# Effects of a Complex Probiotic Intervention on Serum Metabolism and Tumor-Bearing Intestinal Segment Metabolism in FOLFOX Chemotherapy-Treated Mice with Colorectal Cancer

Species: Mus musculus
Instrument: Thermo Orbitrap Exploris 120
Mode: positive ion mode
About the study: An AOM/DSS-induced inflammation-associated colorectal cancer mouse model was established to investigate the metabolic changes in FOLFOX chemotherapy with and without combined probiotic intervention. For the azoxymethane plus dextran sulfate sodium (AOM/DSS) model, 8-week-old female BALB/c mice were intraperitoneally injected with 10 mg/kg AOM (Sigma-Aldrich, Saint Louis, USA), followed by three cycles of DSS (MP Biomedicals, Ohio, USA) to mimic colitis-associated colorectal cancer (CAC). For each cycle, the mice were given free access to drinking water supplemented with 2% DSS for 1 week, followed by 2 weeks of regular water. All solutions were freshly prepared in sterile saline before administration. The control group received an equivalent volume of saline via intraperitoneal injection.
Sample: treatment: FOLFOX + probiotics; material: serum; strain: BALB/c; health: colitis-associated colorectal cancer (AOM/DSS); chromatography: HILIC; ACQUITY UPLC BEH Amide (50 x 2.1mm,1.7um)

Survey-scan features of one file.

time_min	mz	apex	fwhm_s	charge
2.88	1013.614	1.1e5	3	-
2.89	330.010	4.3e5	7	-
2.89	638.069	3.6e5	3	-
2.89	895.083	3.4e5	3	1
2.89	646.054	3.1e5	3	-
2.89	398.020	3.0e5	5	-
2.89	914.063	2.9e5	6	-
2.89	789.049	2.8e5	6	-
2.89	888.097	2.4e5	3	2
2.89	426.285	2.1e5	3	-
2.89	1021.095	2.0e5	4	-
2.89	1148.116	1.8e5	4	-
2.89	207.028	1.8e5	6	-
2.89	825.094	1.8e5	3	1
2.89	230.044	1.3e5	6	-
2.89	1041.078	1.2e5	4	-
2.89	791.046	1.1e5	5	-
2.89	778.586	1.0e5	3	-
2.90	168.044	2.7e6	3	-
2.90	157.097	2.2e6	3	-
2.90	143.118	4.9e5	3	-
2.90	543.088	4.4e5	3	-
2.90	274.165	3.2e5	3	-
2.90	306.994	2.9e5	5	-
2.90	291.016	1.5e5	5	-
2.90	190.082	1.4e5	3	-
2.90	415.000	1.2e5	6	-
2.90	718.556	1.2e5	6	-
2.90	332.517	1.0e5	4	-
2.91	204.995	1.1e6	7	-
2.91	664.033	2.4e5	6	-
2.91	160.097	1.5e5	9	-
2.91	93.057	1.2e5	3	-
2.91	188.176	1.1e5	6	-
2.91	273.006	1.0e5	6	-
2.91	157.975	9.3e4	6	-
2.92	106.086	2.1e6	3	1
2.92	276.101	9.1e5	3	-
2.92	120.048	4.3e5	12	-
2.92	168.077	3.9e5	11	-
